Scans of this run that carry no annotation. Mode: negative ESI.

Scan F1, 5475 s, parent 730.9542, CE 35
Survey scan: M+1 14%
1. 231.1566 | 24
2. 255.0827 | 34
3. 268.9499 | 26
4. 281.0737 | 51
5. 381.2440 | 36
6. 428.6981 | 24
7. 481.0279 | 28
8. 531.0600 | 98
9. 563.3489 | 30
10. 585.5762 | 100
11. 597.0175 | 31
12. 625.3999 | 27
13. 627.5961 | 30
14. 684.6490 | 53
15. 686.2766 | 67
16. 712.3332 | 37
17. 713.4171 | 82
18. 715.8199 | 27

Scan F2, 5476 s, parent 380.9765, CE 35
1. 119.0401 | 11
2. 168.9274 | 10
3. 249.2421 | 15
4. 284.1073 | 7
5. 295.2179 | 13
6. 297.1629 | 9
7. 312.3038 | 9
8. 313.0574 | 10
9. 319.3024 | 36
10. 321.2270 | 25
11. 323.1721 | 25
12. 334.9614 | 11
13. 336.3701 | 12
14. 337.3535 | 100
15. 353.3358 | 11
16. 362.2971 | 30
17. 363.3312 | 95
18. 366.2798 | 8

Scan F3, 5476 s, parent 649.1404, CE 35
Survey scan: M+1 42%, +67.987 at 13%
1. 220.1582 | 5
2. 269.1015 | 4
3. 341.1429 | 4
4. 443.3344 | 6
5. 497.8070 | 5
6. 576.3881 | 4
7. 587.4785 | 9
8. 589.3305 | 5
9. 590.5453 | 4
10. 602.7011 | 4
11. 603.4240 | 4
12. 605.1167 | 100
13. 605.8207 | 5
14. 607.4715 | 7
15. 613.5496 | 11
16. 629.1469 | 6
17. 630.0731 | 6
18. 631.4429 | 37

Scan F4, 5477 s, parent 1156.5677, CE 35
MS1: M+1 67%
1. 848.3811 | 3
2. 860.5090 | 3
3. 886.3820 | 3
4. 904.2275 | 4
5. 944.4756 | 8
6. 962.2236 | 3
7. 986.4402 | 3
8. 1004.3508 | 100
9. 1021.7306 | 3
10. 1022.4471 | 12
11. 1096.2006 | 10

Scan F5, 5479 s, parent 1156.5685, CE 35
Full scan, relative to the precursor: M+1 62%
1. 848.5459 | 4
2. 860.2682 | 6
3. 886.3363 | 3
4. 916.3271 | 2
5. 944.4542 | 11
6. 962.1180 | 3
7. 986.3829 | 2
8. 1004.4028 | 100
9. 1021.8596 | 5
10. 1022.4789 | 17
11. 1088.5400 | 3
12. 1095.9611 | 3
13. 1096.6421 | 6

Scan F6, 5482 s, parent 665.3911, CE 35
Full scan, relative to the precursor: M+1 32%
1. 197.1335 | 75
2. 249.2504 | 91
3. 327.3636 | 12
4. 415.2118 | 23
5. 433.0922 | 100
6. 484.9767 | 19
7. 559.5784 | 19
8. 577.3476 | 13
9. 581.4579 | 21
10. 605.3028 | 19
11. 619.1809 | 54
12. 621.2255 | 64
13. 621.9741 | 12
14. 629.4288 | 21
15. 636.7148 | 18
16. 642.3754 | 12
17. 647.1913 | 45
18. 647.9937 | 32

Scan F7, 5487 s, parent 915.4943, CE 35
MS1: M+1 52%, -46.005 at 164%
1. 341.3242 | 27
2. 542.5421 | 18
3. 586.1620 | 100
4. 587.6138 | 25
5. 637.5949 | 33
6. 702.4100 | 43
7. 744.3776 | 21
8. 745.0668 | 32
9. 786.2728 | 21
10. 828.3379 | 24
11. 838.7924 | 19
12. 856.2159 | 69
13. 856.8607 | 44
14. 871.3793 | 23
15. 873.1450 | 20
16. 874.9340 | 31
17. 876.0182 | 51
18. 898.1102 | 60

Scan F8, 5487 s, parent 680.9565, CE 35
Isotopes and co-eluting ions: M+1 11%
1. 218.9217 | 28
2. 381.0194 | 25
3. 405.2249 | 13
4. 431.2385 | 15
5. 449.3777 | 39
6. 481.1364 | 17
7. 572.3039 | 15
8. 608.4971 | 12
9. 618.4412 | 19
10. 624.5677 | 13
11. 626.4460 | 19
12. 633.8705 | 16
13. 634.8618 | 30
14. 636.2249 | 100
15. 637.3978 | 26
16. 638.8827 | 16
17. 662.8729 | 23
18. 671.6191 | 27

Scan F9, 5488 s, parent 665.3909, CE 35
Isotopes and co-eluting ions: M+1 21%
1. 197.0867 | 90
2. 249.1261 | 100
3. 253.1636 | 23
4. 287.0156 | 22
5. 415.3009 | 61
6. 433.2059 | 48
7. 477.3925 | 27
8. 503.3112 | 22
9. 577.6680 | 18
10. 602.7420 | 21
11. 603.8474 | 29
12. 619.2372 | 57
13. 621.5190 | 37
14. 627.6928 | 17
15. 628.9860 | 33
16. 642.4695 | 18
17. 646.9783 | 42
18. 647.6413 | 100

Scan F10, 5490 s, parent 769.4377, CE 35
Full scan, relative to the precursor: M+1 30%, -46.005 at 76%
1. 252.8029 | 21
2. 290.1431 | 27
3. 369.1901 | 20
4. 477.4008 | 32
5. 507.5748 | 26
6. 517.1084 | 51
7. 531.6270 | 56
8. 535.4584 | 50
9. 560.9218 | 45
10. 621.9915 | 46
11. 632.6810 | 27
12. 706.9676 | 39
13. 713.7556 | 20
14. 722.8824 | 40
15. 725.0002 | 100
16. 739.3893 | 22
17. 749.2592 | 43
18. 751.4879 | 79

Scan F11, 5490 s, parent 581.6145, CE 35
1. 281.0051 | 46
2. 330.9733 | 46
3. 380.9633 | 29
4. 481.5895 | 14
5. 507.6747 | 15
6. 517.1705 | 13
7. 519.4331 | 54
8. 521.3677 | 31
9. 535.1951 | 63
10. 536.1067 | 14
11. 537.3281 | 30
12. 537.9332 | 14
13. 544.9875 | 29
14. 548.6671 | 18
15. 549.4494 | 17
16. 560.7946 | 26
17. 563.0397 | 78
18. 563.6790 | 100

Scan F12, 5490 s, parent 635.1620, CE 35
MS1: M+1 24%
1. 284.0520 | 28
2. 285.0286 | 3
3. 299.1459 | 100
4. 341.1514 | 5
5. 399.4450 | 2
6. 503.1625 | 3
7. 575.1510 | 32
8. 589.1381 | 2
9. 591.4025 | 5
10. 593.2214 | 31
11. 616.6702 | 4
12. 617.5599 | 8

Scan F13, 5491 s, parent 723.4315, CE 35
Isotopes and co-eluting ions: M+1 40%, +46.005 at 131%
1. 277.3369 | 22
2. 293.1455 | 30
3. 381.3384 | 15
4. 461.5515 | 14
5. 463.0768 | 20
6. 487.4186 | 13
7. 505.1391 | 13
8. 577.9935 | 24
9. 633.5823 | 21
10. 648.9796 | 37
11. 658.9628 | 14
12. 663.4380 | 20
13. 678.9678 | 52
14. 701.2479 | 21
15. 704.9174 | 100
16. 705.5219 | 48
17. 708.6164 | 17
18. 715.9159 | 20

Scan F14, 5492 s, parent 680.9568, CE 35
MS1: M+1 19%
1. 281.1125 | 11
2. 331.1187 | 6
3. 380.9822 | 21
4. 413.1686 | 6
5. 417.1760 | 6
6. 431.0106 | 12
7. 449.2195 | 9
8. 482.5761 | 7
9. 512.0537 | 6
10. 547.5792 | 6
11. 560.8604 | 7
12. 608.6392 | 13
13. 635.1393 | 12
14. 636.2542 | 100
15. 637.2600 | 31
16. 649.4597 | 9
17. 662.3880 | 7
18. 663.3566 | 15

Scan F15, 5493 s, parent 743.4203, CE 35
1. 413.1908 | 2
2. 415.3029 | 3
3. 483.3325 | 2
4. 505.4777 | 2
5. 507.3489 | 100
6. 665.3176 | 5
7. 698.4713 | 2

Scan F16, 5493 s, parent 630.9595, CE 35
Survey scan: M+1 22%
1. 218.8280 | 32
2. 281.1131 | 100
3. 319.2446 | 35
4. 331.1082 | 46
5. 368.9866 | 26
6. 381.0461 | 74
7. 386.9011 | 27
8. 430.9974 | 38
9. 515.1589 | 23
10. 516.0917 | 39
11. 563.1154 | 51
12. 565.3264 | 24
13. 570.2422 | 59
14. 583.9112 | 36
15. 585.0845 | 26
16. 587.6863 | 32
17. 612.0440 | 27
18. 613.3231 | 43

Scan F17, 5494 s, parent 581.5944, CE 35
1. 280.9815 | 23
2. 287.0740 | 12
3. 319.1482 | 11
4. 331.1981 | 47
5. 431.3033 | 9
6. 455.4472 | 14
7. 467.4417 | 15
8. 483.3438 | 13
9. 508.8541 | 9
10. 513.4334 | 10
11. 519.5105 | 13
12. 523.2718 | 10
13. 535.3016 | 45
14. 537.2585 | 35
15. 544.7764 | 14
16. 561.0729 | 14
17. 563.4028 | 100
18. 564.2761 | 18

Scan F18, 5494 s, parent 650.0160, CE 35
1. 215.1812 | 100
2. 255.3138 | 36
3. 318.3892 | 19
4. 459.3842 | 32
5. 506.2648 | 26
6. 517.5388 | 26
7. 551.6422 | 21
8. 587.6251 | 20
9. 588.8419 | 60
10. 594.2059 | 20
11. 603.5655 | 28
12. 604.2615 | 59
13. 605.5191 | 95
14. 606.2978 | 75
15. 607.1460 | 25
16. 611.6581 | 31
17. 613.2434 | 48
18. 632.0349 | 58

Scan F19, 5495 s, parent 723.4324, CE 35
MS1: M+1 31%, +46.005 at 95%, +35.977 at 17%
1. 277.3159 | 51
2. 279.2270 | 36
3. 380.8724 | 22
4. 443.3625 | 27
5. 461.6819 | 15
6. 463.3024 | 25
7. 469.3872 | 69
8. 493.8215 | 22
9. 537.1391 | 25
10. 537.7664 | 30
11. 632.8293 | 17
12. 660.9486 | 23
13. 662.2243 | 19
14. 677.3154 | 17
15. 678.7806 | 87
16. 679.7297 | 25
17. 704.7322 | 34
18. 705.4542 | 100

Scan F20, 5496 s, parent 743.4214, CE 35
1. 255.2515 | 7
2. 277.2766 | 6
3. 279.3348 | 15
4. 415.1706 | 2
5. 507.3495 | 100
6. 665.1787 | 4

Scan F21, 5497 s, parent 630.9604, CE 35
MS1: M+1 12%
1. 279.7117 | 39
2. 281.2894 | 36
3. 331.0079 | 48
4. 381.0959 | 100
5. 431.0671 | 34
6. 480.9648 | 20
7. 504.3416 | 20
8. 546.5820 | 37
9. 563.2156 | 52
10. 570.8400 | 22
11. 572.1448 | 21
12. 573.5394 | 29
13. 584.1900 | 63
14. 587.0240 | 29
15. 597.5620 | 51
16. 611.8618 | 30
17. 612.5502 | 72
18. 613.2209 | 84

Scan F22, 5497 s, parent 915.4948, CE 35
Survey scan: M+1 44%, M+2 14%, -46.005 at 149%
1. 427.0503 | 20
2. 473.1152 | 51
3. 574.8068 | 21
4. 659.4041 | 36
5. 677.4215 | 21
6. 817.3278 | 86
7. 833.6385 | 30
8. 849.0345 | 46
9. 868.9279 | 62
10. 873.8608 | 20
11. 878.3885 | 30
12. 880.6569 | 56
13. 881.3575 | 100
14. 895.1451 | 74
15. 899.0067 | 64
16. 899.8780 | 39

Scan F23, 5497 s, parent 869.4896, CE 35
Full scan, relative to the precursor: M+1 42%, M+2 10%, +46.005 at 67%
1. 279.1661 | 41
2. 367.3442 | 14
3. 381.0712 | 15
4. 397.3243 | 64
5. 398.2166 | 15
6. 545.3436 | 14
7. 563.2710 | 25
8. 591.8313 | 79
9. 593.0374 | 100
10. 605.2383 | 67
11. 609.3329 | 16
12. 610.5345 | 23
13. 611.2535 | 25
14. 659.0069 | 26
15. 676.2741 | 21
16. 677.3401 | 26
17. 835.5923 | 32
18. 853.2933 | 41

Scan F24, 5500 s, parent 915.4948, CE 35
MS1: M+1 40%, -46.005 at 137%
1. 310.9412 | 10
2. 397.8251 | 25
3. 409.4335 | 14
4. 487.4078 | 17
5. 490.3629 | 31
6. 515.3190 | 25
7. 575.6732 | 31
8. 584.8246 | 20
9. 663.2484 | 81
10. 743.7136 | 14
11. 771.3594 | 35
12. 809.3101 | 14
13. 855.8643 | 35
14. 873.6752 | 10
15. 884.7643 | 100
16. 899.3109 | 67
17. 900.0701 | 50

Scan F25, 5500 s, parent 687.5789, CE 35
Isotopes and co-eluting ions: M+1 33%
1. 239.0602 | 3
2. 252.0655 | 5
3. 417.9238 | 3
4. 438.7912 | 3
5. 480.9547 | 3
6. 485.4556 | 2
7. 541.5479 | 3
8. 611.4141 | 4
9. 614.9849 | 4
10. 618.9933 | 3
11. 619.9257 | 3
12. 628.3106 | 3
13. 638.4509 | 4
14. 641.6818 | 100
15. 643.1198 | 13
16. 649.5747 | 3
17. 666.9485 | 8
18. 669.5034 | 24

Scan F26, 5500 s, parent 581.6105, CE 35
1. 281.0388 | 23
2. 311.3118 | 15
3. 330.9564 | 25
4. 358.9904 | 15
5. 381.0901 | 26
6. 437.4277 | 16
7. 458.8292 | 15
8. 503.2942 | 15
9. 509.2748 | 16
10. 519.4676 | 33
11. 521.5096 | 23
12. 523.2680 | 24
13. 535.9005 | 22
14. 537.5651 | 56
15. 545.2154 | 15
16. 553.2519 | 19
17. 560.9703 | 64
18. 563.4916 | 100

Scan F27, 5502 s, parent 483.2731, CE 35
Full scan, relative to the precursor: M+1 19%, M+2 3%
1. 152.9804 | 4
2. 227.0154 | 4
3. 255.2737 | 100
4. 391.3170 | 3
5. 465.5183 | 3

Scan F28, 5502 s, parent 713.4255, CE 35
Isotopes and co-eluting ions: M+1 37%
1. 281.3039 | 59
2. 288.9372 | 23
3. 343.1193 | 20
4. 393.0140 | 17
5. 413.2262 | 17
6. 445.4812 | 18
7. 459.2882 | 77
8. 460.2736 | 33
9. 468.4255 | 17
10. 501.9247 | 17
11. 555.5912 | 21
12. 613.8651 | 18
13. 645.6508 | 17
14. 667.0485 | 52
15. 669.2982 | 33
16. 693.0583 | 100
17. 694.9539 | 81
18. 695.7110 | 49

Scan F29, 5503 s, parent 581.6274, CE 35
1. 169.0428 | 21
2. 280.9539 | 47
3. 319.0532 | 18
4. 331.0463 | 21
5. 425.2299 | 12
6. 447.3541 | 25
7. 465.5580 | 19
8. 491.6808 | 14
9. 507.5744 | 16
10. 517.6160 | 20
11. 519.5115 | 13
12. 521.4500 | 35
13. 537.6260 | 19
14. 545.3442 | 17
15. 551.3196 | 13
16. 561.0699 | 32
17. 563.4835 | 100
18. 564.3613 | 29

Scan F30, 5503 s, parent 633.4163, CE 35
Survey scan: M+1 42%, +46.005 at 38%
1. 337.2444 | 5
2. 443.7404 | 7
3. 461.4491 | 100
4. 463.3685 | 7
5. 488.9977 | 4
6. 499.3132 | 5
7. 539.1666 | 9
8. 557.1834 | 28
9. 557.8453 | 11
10. 567.0198 | 5
11. 573.3290 | 9
12. 575.3367 | 13
13. 579.4243 | 6
14. 589.0180 | 10
15. 589.6206 | 6
16. 604.9269 | 5
17. 615.2784 | 28
18. 616.1400 | 20

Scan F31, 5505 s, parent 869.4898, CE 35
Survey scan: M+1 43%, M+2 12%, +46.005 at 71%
1. 277.3216 | 27
2. 287.1545 | 10
3. 301.0724 | 5
4. 305.1610 | 4
5. 361.2529 | 3
6. 379.1841 | 56
7. 397.2156 | 92
8. 415.2830 | 20
9. 439.0653 | 2
10. 499.2859 | 2
11. 591.2666 | 100
12. 609.2139 | 40
13. 656.6111 | 10
14. 657.2275 | 41
15. 675.0560 | 35
16. 841.8004 | 3
17. 849.0090 | 4
18. 851.1598 | 3

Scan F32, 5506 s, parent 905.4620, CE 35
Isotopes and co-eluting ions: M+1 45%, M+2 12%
1. 277.2044 | 11
2. 305.1403 | 5
3. 354.9120 | 4
4. 379.2939 | 3
5. 397.1232 | 8
6. 415.1464 | 5
7. 581.1036 | 6
8. 591.3091 | 34
9. 609.0683 | 6
10. 675.3769 | 27
11. 694.0357 | 3
12. 731.6578 | 4
13. 820.8087 | 5
14. 861.0788 | 4
15. 868.5027 | 7
16. 869.1565 | 100
17. 869.8968 | 5
18. 886.4316 | 9

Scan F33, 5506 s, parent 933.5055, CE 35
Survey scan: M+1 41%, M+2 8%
1. 480.2684 | 29
2. 484.8472 | 17
3. 519.7037 | 18
4. 645.7491 | 86
5. 651.8283 | 100
6. 681.4413 | 40
7. 763.5829 | 54
8. 787.1596 | 64
9. 809.3924 | 35
10. 871.7186 | 63
11. 899.4948 | 17
12. 913.0618 | 83
13. 914.8840 | 76
14. 915.5388 | 64

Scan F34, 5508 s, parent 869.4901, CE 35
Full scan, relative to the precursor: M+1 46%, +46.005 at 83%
1. 287.1489 | 6
2. 301.0439 | 3
3. 305.0650 | 2
4. 379.1697 | 54
5. 397.2438 | 73
6. 415.2605 | 8
7. 471.5227 | 3
8. 489.5419 | 2
9. 565.3141 | 2
10. 590.6240 | 5
11. 591.2878 | 100
12. 609.2369 | 52
13. 656.6411 | 8
14. 657.2454 | 35
15. 675.1484 | 32
16. 848.9570 | 2
17. 851.5306 | 2

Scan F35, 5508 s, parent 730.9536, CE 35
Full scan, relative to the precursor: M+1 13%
1. 219.0155 | 46
2. 281.1272 | 39
3. 318.9594 | 21
4. 331.0301 | 39
5. 369.1998 | 28
6. 431.1240 | 39
7. 449.0314 | 28
8. 452.4036 | 24
9. 469.7360 | 34
10. 480.7137 | 47
11. 502.0663 | 31
12. 532.0920 | 32
13. 666.4963 | 46
14. 667.5720 | 22
15. 684.1700 | 77
16. 687.1089 | 25
17. 700.4780 | 28
18. 713.1280 | 100

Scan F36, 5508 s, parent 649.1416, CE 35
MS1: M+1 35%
1. 200.9471 | 4
2. 411.4022 | 3
3. 463.5403 | 4
4. 545.3434 | 6
5. 551.5181 | 6
6. 565.2862 | 6
7. 568.1718 | 3
8. 586.8325 | 4
9. 587.6335 | 10
10. 594.5513 | 5
11. 595.2629 | 4
12. 602.1177 | 4
13. 603.3255 | 7
14. 605.1649 | 100
15. 617.3622 | 3
16. 630.9753 | 9
17. 631.7066 | 28
18. 633.5099 | 6

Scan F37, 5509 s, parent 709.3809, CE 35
1. 279.2540 | 100
2. 447.2160 | 11
3. 663.2181 | 16
4. 691.5783 | 3

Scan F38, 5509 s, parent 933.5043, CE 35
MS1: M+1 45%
1. 483.1540 | 43
2. 559.3841 | 30
3. 606.1441 | 54
4. 659.9238 | 14
5. 667.4507 | 39
6. 735.1334 | 17
7. 743.1603 | 20
8. 787.7281 | 39
9. 807.9490 | 23
10. 809.0315 | 26
11. 816.8493 | 16
12. 829.0523 | 34
13. 841.4607 | 20
14. 873.9340 | 32
15. 886.4903 | 45
16. 912.9552 | 100
17. 915.9360 | 30

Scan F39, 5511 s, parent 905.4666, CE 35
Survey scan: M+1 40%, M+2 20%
1. 277.2931 | 4
2. 305.1954 | 3
3. 379.2579 | 8
4. 397.2258 | 27
5. 405.2398 | 3
6. 576.9618 | 6
7. 591.2186 | 26
8. 609.4283 | 20
9. 613.4278 | 6
10. 657.1202 | 20
11. 675.0178 | 9
12. 744.0240 | 9
13. 786.7347 | 4
14. 801.0748 | 3
15. 838.9821 | 5
16. 844.7617 | 4
17. 869.1422 | 100
18. 886.0636 | 5

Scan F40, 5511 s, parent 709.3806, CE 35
1. 279.2147 | 100
2. 447.3559 | 11
3. 662.6118 | 3
4. 663.2558 | 17
5. 691.4879 | 3

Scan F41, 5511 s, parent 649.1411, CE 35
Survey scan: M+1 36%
1. 269.1404 | 3
2. 313.2533 | 3
3. 343.9780 | 3
4. 345.2476 | 3
5. 392.3546 | 4
6. 424.3018 | 4
7. 475.2286 | 4
8. 501.3130 | 5
9. 535.7145 | 3
10. 547.4423 | 3
11. 555.4982 | 3
12. 587.5587 | 3
13. 603.3091 | 5
14. 605.2547 | 100
15. 613.5624 | 5
16. 629.0281 | 3
17. 630.5922 | 15
18. 631.5467 | 11

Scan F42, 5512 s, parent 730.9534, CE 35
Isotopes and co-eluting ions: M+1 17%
1. 268.9916 | 73
2. 279.2783 | 62
3. 281.1028 | 100
4. 340.2267 | 36
5. 414.7856 | 45
6. 435.3341 | 42
7. 468.3635 | 39
8. 481.0096 | 74
9. 530.9701 | 36
10. 544.3812 | 34
11. 567.6616 | 33
12. 614.4597 | 39
13. 657.2698 | 43
14. 667.4476 | 33
15. 683.9846 | 33
16. 684.6180 | 38
17. 687.7152 | 32
18. 690.9844 | 40

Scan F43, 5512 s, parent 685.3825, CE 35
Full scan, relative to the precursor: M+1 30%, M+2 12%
1. 253.2320 | 14
2. 253.9535 | 8
3. 255.2125 | 55
4. 279.2905 | 100
5. 361.1396 | 7
6. 423.2287 | 10
7. 427.4958 | 9
8. 455.2921 | 10
9. 457.4910 | 8
10. 513.2692 | 31
11. 571.4307 | 12
12. 617.6078 | 7
13. 621.2264 | 19
14. 639.0063 | 24
15. 641.5195 | 15
16. 648.5792 | 12
17. 666.8227 | 17
18. 667.4995 | 26

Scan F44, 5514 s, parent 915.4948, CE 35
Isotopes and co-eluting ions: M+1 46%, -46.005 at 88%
1. 398.1321 | 32
2. 409.3535 | 46
3. 541.7207 | 30
4. 559.4353 | 17
5. 574.3182 | 18
6. 622.4480 | 19
7. 633.3889 | 24
8. 718.4556 | 30
9. 732.2710 | 30
10. 794.8858 | 29
11. 813.4666 | 29
12. 838.7589 | 22
13. 869.3797 | 100
14. 872.1416 | 12
15. 873.9829 | 15
16. 895.0037 | 16
17. 897.4533 | 18

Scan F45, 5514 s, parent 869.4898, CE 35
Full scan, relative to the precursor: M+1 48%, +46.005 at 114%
1. 277.3349 | 28
2. 278.2426 | 13
3. 300.8447 | 10
4. 379.2226 | 52
5. 380.2515 | 34
6. 397.2141 | 88
7. 398.1096 | 30
8. 415.1931 | 19
9. 443.4965 | 5
10. 591.0642 | 67
11. 592.2016 | 100
12. 609.2069 | 21
13. 610.3264 | 34
14. 657.2349 | 19
15. 658.2431 | 57
16. 675.0523 | 13
17. 676.2333 | 28
18. 701.9382 | 5

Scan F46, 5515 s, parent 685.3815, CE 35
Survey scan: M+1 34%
1. 253.0275 | 7
2. 255.3217 | 24
3. 277.2021 | 42
4. 278.7413 | 16
5. 279.3439 | 100
6. 416.2273 | 5
7. 495.2411 | 6
8. 513.1436 | 41
9. 534.2831 | 8
10. 555.5918 | 5
11. 593.3540 | 6
12. 621.0132 | 19
13. 623.5115 | 10
14. 639.0483 | 15
15. 663.5312 | 7
16. 665.0290 | 7
17. 666.2341 | 5
18. 667.3738 | 36

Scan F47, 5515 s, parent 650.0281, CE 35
1. 255.1726 | 23
2. 339.0663 | 9
3. 358.8466 | 16
4. 437.4615 | 10
5. 551.4473 | 9
6. 562.0684 | 17
7. 569.4352 | 10
8. 587.5767 | 28
9. 589.0661 | 19
10. 590.4782 | 15
11. 603.8413 | 27
12. 604.5502 | 20
13. 605.7358 | 52
14. 606.4745 | 39
15. 626.5224 | 12
16. 630.7075 | 33
17. 631.6568 | 100
18. 632.8663 | 14

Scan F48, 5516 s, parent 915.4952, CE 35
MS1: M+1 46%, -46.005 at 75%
1. 586.3860 | 12
2. 618.9272 | 7
3. 627.4800 | 20
4. 698.8233 | 12
5. 707.5718 | 12
6. 769.8585 | 20
7. 839.5644 | 22
8. 853.4739 | 22
9. 855.3456 | 14
10. 859.5732 | 18
11. 869.0148 | 100
12. 870.9330 | 43
13. 873.5754 | 15
14. 894.8821 | 23
15. 896.8671 | 13
16. 898.0820 | 52

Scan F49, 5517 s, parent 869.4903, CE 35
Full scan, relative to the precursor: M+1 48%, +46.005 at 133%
1. 277.1745 | 33
2. 278.2960 | 48
3. 304.9909 | 15
4. 379.2051 | 76
5. 380.1480 | 41
6. 397.1810 | 100
7. 398.2526 | 46
8. 415.2094 | 21
9. 489.7249 | 10
10. 591.1034 | 83
11. 592.2211 | 97
12. 609.2224 | 43
13. 610.1879 | 35
14. 656.6745 | 11
15. 657.4246 | 21
16. 658.2245 | 71
17. 675.1237 | 21
18. 676.1121 | 58

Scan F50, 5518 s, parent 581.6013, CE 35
1. 195.1542 | 6
2. 281.0153 | 30
3. 319.1067 | 11
4. 331.0829 | 12
5. 353.3482 | 14
6. 381.1868 | 22
7. 431.1716 | 14
8. 441.1338 | 7
9. 493.3701 | 6
10. 497.4286 | 9
11. 507.5634 | 7
12. 521.4538 | 12
13. 523.4894 | 14
14. 535.3776 | 28
15. 537.6208 | 25
16. 545.6495 | 15
17. 561.2111 | 12
18. 563.4344 | 100

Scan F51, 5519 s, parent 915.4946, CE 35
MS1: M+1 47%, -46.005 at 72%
1. 429.2485 | 10
2. 557.1821 | 14
3. 638.6171 | 24
4. 649.8265 | 19
5. 651.6274 | 16
6. 664.6865 | 24
7. 684.5431 | 20
8. 736.7923 | 12
9. 754.3045 | 45
10. 782.6936 | 11
11. 790.5400 | 15
12. 831.9158 | 31
13. 844.9738 | 9
14. 869.4006 | 29
15. 870.1312 | 100
16. 873.5168 | 23
17. 888.7208 | 30
18. 898.1474 | 18

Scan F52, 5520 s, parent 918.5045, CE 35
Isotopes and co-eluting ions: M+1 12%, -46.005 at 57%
1. 367.2167 | 14
2. 541.2573 | 18
3. 562.3107 | 18
4. 640.2640 | 17
5. 658.3160 | 51
6. 676.5789 | 32
7. 724.6304 | 100
8. 746.4360 | 19
9. 762.4619 | 22
10. 767.8334 | 16
11. 776.1285 | 14
12. 799.2924 | 22
13. 814.5673 | 66
14. 833.3310 | 25
15. 879.1451 | 57
16. 884.5977 | 43
17. 898.3981 | 15
18. 899.8914 | 36

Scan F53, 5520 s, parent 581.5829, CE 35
1. 209.1812 | 8
2. 269.2130 | 7
3. 281.0878 | 22
4. 319.0370 | 7
5. 331.1523 | 11
6. 381.0345 | 9
7. 461.0363 | 7
8. 491.1953 | 7
9. 497.5381 | 8
10. 506.8729 | 8
11. 519.6510 | 17
12. 521.5981 | 9
13. 523.5034 | 9
14. 537.3940 | 26
15. 551.2322 | 12
16. 561.1357 | 9
17. 563.5167 | 100
18. 564.7418 | 7

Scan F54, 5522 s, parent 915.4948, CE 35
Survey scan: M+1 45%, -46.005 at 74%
1. 373.3881 | 48
2. 407.1351 | 13
3. 492.3768 | 38
4. 585.5308 | 28
5. 656.3721 | 19
6. 663.1521 | 16
7. 703.4235 | 22
8. 722.5845 | 19
9. 845.1458 | 22
10. 870.3641 | 47
11. 888.7233 | 26
12. 896.2476 | 11
13. 898.4927 | 100

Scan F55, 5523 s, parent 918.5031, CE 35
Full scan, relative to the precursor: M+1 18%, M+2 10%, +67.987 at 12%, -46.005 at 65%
1. 357.7190 | 13
2. 446.3827 | 16
3. 640.2376 | 8
4. 647.9448 | 13
5. 657.9154 | 58
6. 658.5236 | 6
7. 719.9006 | 41
8. 772.7886 | 30
9. 868.2558 | 19
10. 898.9177 | 100

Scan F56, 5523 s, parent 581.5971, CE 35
1. 244.2484 | 7
2. 269.0000 | 9
3. 281.0821 | 14
4. 318.8906 | 13
5. 331.0822 | 12
6. 343.0087 | 6
7. 381.4617 | 20
8. 407.3886 | 6
9. 493.1883 | 7
10. 513.2952 | 6
11. 521.5399 | 25
12. 523.4461 | 11
13. 535.4122 | 10
14. 537.3053 | 17
15. 547.5481 | 7
16. 563.5632 | 100
17. 564.6898 | 10
18. 566.9472 | 7

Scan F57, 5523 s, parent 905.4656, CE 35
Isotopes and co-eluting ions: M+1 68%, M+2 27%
1. 379.7490 | 14
2. 397.1253 | 8
3. 415.1882 | 7
4. 592.2437 | 19
5. 609.8451 | 27
6. 610.5701 | 7
7. 631.6164 | 7
8. 644.0884 | 8
9. 657.0899 | 8
10. 658.2471 | 11
11. 696.1503 | 7
12. 759.6028 | 6
13. 791.5751 | 9
14. 860.6713 | 14
15. 870.2200 | 100
16. 885.9301 | 11
17. 887.8880 | 7
18. 888.7362 | 7

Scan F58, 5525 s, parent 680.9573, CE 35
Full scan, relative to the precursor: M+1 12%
1. 281.1934 | 38
2. 331.1817 | 22
3. 380.8214 | 34
4. 405.2620 | 28
5. 422.7234 | 26
6. 431.1608 | 23
7. 449.1284 | 64
8. 481.2662 | 37
9. 582.8315 | 18
10. 593.6364 | 20
11. 604.8026 | 26
12. 618.8128 | 37
13. 634.7211 | 35
14. 635.9430 | 100
15. 644.6424 | 18
16. 662.6081 | 90
17. 663.6441 | 22
18. 665.5297 | 18

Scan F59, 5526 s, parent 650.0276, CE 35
1. 313.3802 | 10
2. 410.8087 | 19
3. 500.3163 | 16
4. 507.6006 | 12
5. 519.4017 | 9
6. 587.5546 | 19
7. 588.3934 | 19
8. 589.7667 | 10
9. 591.8491 | 10
10. 595.5308 | 10
11. 603.7285 | 25
12. 605.0200 | 43
13. 606.4102 | 51
14. 610.9056 | 8
15. 613.3216 | 53
16. 620.1227 | 13
17. 630.9705 | 24
18. 631.9016 | 100

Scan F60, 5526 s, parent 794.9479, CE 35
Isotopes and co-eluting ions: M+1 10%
1. 710.5810 | 2
2. 730.9467 | 100
3. 748.3891 | 16
4. 750.6458 | 6
5. 775.0740 | 2

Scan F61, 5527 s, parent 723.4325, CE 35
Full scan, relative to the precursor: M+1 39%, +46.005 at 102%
1. 207.1335 | 9
2. 229.2021 | 8
3. 443.4944 | 9
4. 445.1381 | 22
5. 447.2141 | 10
6. 459.4156 | 9
7. 461.7458 | 8
8. 463.2413 | 16
9. 469.2853 | 36
10. 484.9111 | 7
11. 487.5385 | 51
12. 577.6213 | 22
13. 647.9678 | 14
14. 660.2582 | 7
15. 661.6155 | 14
16. 663.6182 | 8
17. 679.2258 | 51
18. 705.1696 | 100

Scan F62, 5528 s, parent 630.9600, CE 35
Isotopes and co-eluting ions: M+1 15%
1. 279.2556 | 56
2. 300.2471 | 30
3. 313.3100 | 39
4. 330.9961 | 100
5. 381.2299 | 78
6. 384.0439 | 33
7. 431.2243 | 46
8. 437.7822 | 30
9. 448.4178 | 54
10. 540.4446 | 46
11. 563.1334 | 91
12. 569.4073 | 50
13. 583.4517 | 93
14. 584.4889 | 37
15. 585.2513 | 59
16. 586.6549 | 46
17. 613.3508 | 56
18. 614.3951 | 46

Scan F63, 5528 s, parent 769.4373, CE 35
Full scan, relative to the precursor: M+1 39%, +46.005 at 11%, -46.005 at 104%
1. 279.2169 | 37
2. 296.8842 | 28
3. 427.2697 | 32
4. 450.1373 | 23
5. 467.2675 | 33
6. 507.1199 | 32
7. 522.7449 | 30
8. 593.0757 | 27
9. 611.5139 | 29
10. 623.5054 | 34
11. 685.2532 | 46
12. 722.9998 | 92
13. 723.6796 | 54
14. 725.1502 | 100
15. 728.8980 | 52
16. 750.5892 | 88
17. 751.5156 | 74
18. 769.4378 | 51

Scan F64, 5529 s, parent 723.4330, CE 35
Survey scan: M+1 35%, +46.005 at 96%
1. 277.3279 | 13
2. 279.1578 | 20
3. 345.6938 | 23
4. 444.9134 | 14
5. 459.3347 | 16
6. 461.3076 | 22
7. 463.1370 | 18
8. 469.3779 | 47
9. 491.4346 | 14
10. 571.2076 | 14
11. 579.8705 | 11
12. 634.0015 | 14
13. 663.6085 | 13
14. 678.8779 | 88
15. 685.3199 | 14
16. 702.9990 | 37
17. 704.4999 | 64
18. 705.4827 | 100

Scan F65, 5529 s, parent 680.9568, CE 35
1. 331.9299 | 25
2. 381.2280 | 56
3. 421.3672 | 19
4. 431.1419 | 39
5. 474.2745 | 65
6. 481.1792 | 30
7. 507.1395 | 18
8. 508.1153 | 24
9. 509.1484 | 23
10. 531.0812 | 27
11. 540.2192 | 18
12. 583.9315 | 47
13. 622.2689 | 60
14. 634.0739 | 36
15. 636.1807 | 100
16. 637.3687 | 60
17. 662.4450 | 65
18. 663.4709 | 96

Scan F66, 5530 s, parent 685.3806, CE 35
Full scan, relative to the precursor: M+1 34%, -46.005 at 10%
1. 256.3167 | 22
2. 277.3225 | 24
3. 279.3137 | 100
4. 280.3069 | 18
5. 330.3547 | 6
6. 367.1248 | 9
7. 405.4065 | 13
8. 423.4284 | 11
9. 448.3326 | 8
10. 513.6925 | 14
11. 542.5957 | 12
12. 621.4163 | 8
13. 622.1124 | 13
14. 625.6114 | 7
15. 626.5873 | 9
16. 639.2200 | 15
17. 640.1272 | 30
18. 671.1469 | 5

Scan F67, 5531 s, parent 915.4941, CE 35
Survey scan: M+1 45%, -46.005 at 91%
1. 336.2035 | 38
2. 439.0856 | 73
3. 517.2813 | 37
4. 564.6671 | 38
5. 595.1526 | 58
6. 621.8739 | 39
7. 749.1496 | 20
8. 767.5937 | 58
9. 808.6855 | 60
10. 832.7619 | 100
11. 840.9310 | 28
12. 852.9843 | 41
13. 859.6447 | 28
14. 866.8521 | 60
15. 871.2175 | 23
16. 898.8920 | 41
17. 903.0439 | 45

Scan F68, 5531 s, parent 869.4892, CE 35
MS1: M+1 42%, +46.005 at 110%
1. 277.0107 | 28
2. 307.2585 | 16
3. 379.1830 | 42
4. 380.1089 | 45
5. 381.1727 | 20
6. 397.2765 | 67
7. 398.1955 | 72
8. 399.1072 | 28
9. 592.3267 | 80
10. 593.1554 | 100
11. 610.8906 | 19
12. 658.3669 | 75
13. 659.3117 | 73
14. 677.3887 | 19
15. 806.6291 | 22
16. 825.3117 | 28
17. 827.7790 | 19
18. 853.6689 | 39

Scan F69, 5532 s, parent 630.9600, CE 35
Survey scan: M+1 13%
1. 199.0495 | 19
2. 223.0434 | 21
3. 280.2694 | 49
4. 281.1649 | 38
5. 331.0049 | 100
6. 380.1165 | 33
7. 380.9611 | 33
8. 431.1797 | 57
9. 480.8696 | 29
10. 555.1317 | 38
11. 561.2165 | 15
12. 563.3976 | 52
13. 583.9651 | 41
14. 585.4229 | 23
15. 597.2178 | 15
16. 604.4285 | 19
17. 612.4544 | 37
18. 613.3448 | 26

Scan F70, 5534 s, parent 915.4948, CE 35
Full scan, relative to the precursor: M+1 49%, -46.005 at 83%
1. 370.9733 | 17
2. 391.3605 | 25
3. 525.1900 | 18
4. 583.2249 | 34
5. 652.3880 | 21
6. 705.3879 | 77
7. 741.0906 | 31
8. 777.5596 | 17
9. 793.2185 | 35
10. 827.1801 | 48
11. 840.2028 | 54
12. 843.5983 | 21
13. 850.0336 | 92
14. 855.4701 | 29
15. 869.3677 | 18
16. 873.6996 | 90
17. 881.5445 | 100
18. 899.8340 | 63

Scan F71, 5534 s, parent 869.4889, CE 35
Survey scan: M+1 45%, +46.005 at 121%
1. 277.3201 | 69
2. 378.7053 | 28
3. 380.2448 | 31
4. 381.1354 | 48
5. 397.1459 | 100
6. 398.1931 | 66
7. 399.2919 | 35
8. 415.2729 | 18
9. 503.4529 | 23
10. 591.3390 | 22
11. 592.0687 | 55
12. 593.3352 | 62
13. 611.4817 | 43
14. 659.0153 | 78
15. 677.3187 | 27
16. 679.4505 | 18
17. 763.0273 | 32
18. 825.1868 | 24

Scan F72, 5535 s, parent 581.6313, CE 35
1. 168.9753 | 13
2. 281.0373 | 33
3. 319.1779 | 20
4. 330.9479 | 32
5. 381.0480 | 25
6. 491.2212 | 14
7. 517.7028 | 13
8. 521.6950 | 34
9. 523.3670 | 12
10. 535.4294 | 26
11. 537.1911 | 15
12. 537.8725 | 27
13. 538.5617 | 15
14. 547.5366 | 22
15. 553.3604 | 15
16. 563.6528 | 100
17. 564.4913 | 18
18. 566.5706 | 17

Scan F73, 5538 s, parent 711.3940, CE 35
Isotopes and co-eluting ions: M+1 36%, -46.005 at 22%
1. 249.2715 | 2
2. 279.2561 | 100
3. 280.2852 | 85
4. 281.3318 | 18
5. 415.2073 | 4
6. 430.1470 | 3
7. 433.0701 | 3
8. 447.1934 | 9
9. 448.3387 | 11
10. 561.7274 | 2
11. 619.1335 | 2
12. 643.1602 | 2
13. 652.7708 | 3
14. 665.2875 | 45
15. 691.0358 | 4
16. 693.0837 | 2
17. 693.7712 | 4

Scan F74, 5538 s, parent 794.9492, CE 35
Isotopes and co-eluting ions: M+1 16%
1. 308.1003 | 2
2. 463.7100 | 2
3. 710.1263 | 2
4. 731.0228 | 100
5. 748.5101 | 14
6. 750.4686 | 6
7. 774.9778 | 3
8. 776.9386 | 3

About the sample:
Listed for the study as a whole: Petroselinum crispum, blank sample
Instrument: LTQ-FT (Thermo Fisher Scientific)
This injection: tissue: shoot; cultivar: Paramount; treatment: greenhouse grown
Study: LC-MS analysis of parsley
Repository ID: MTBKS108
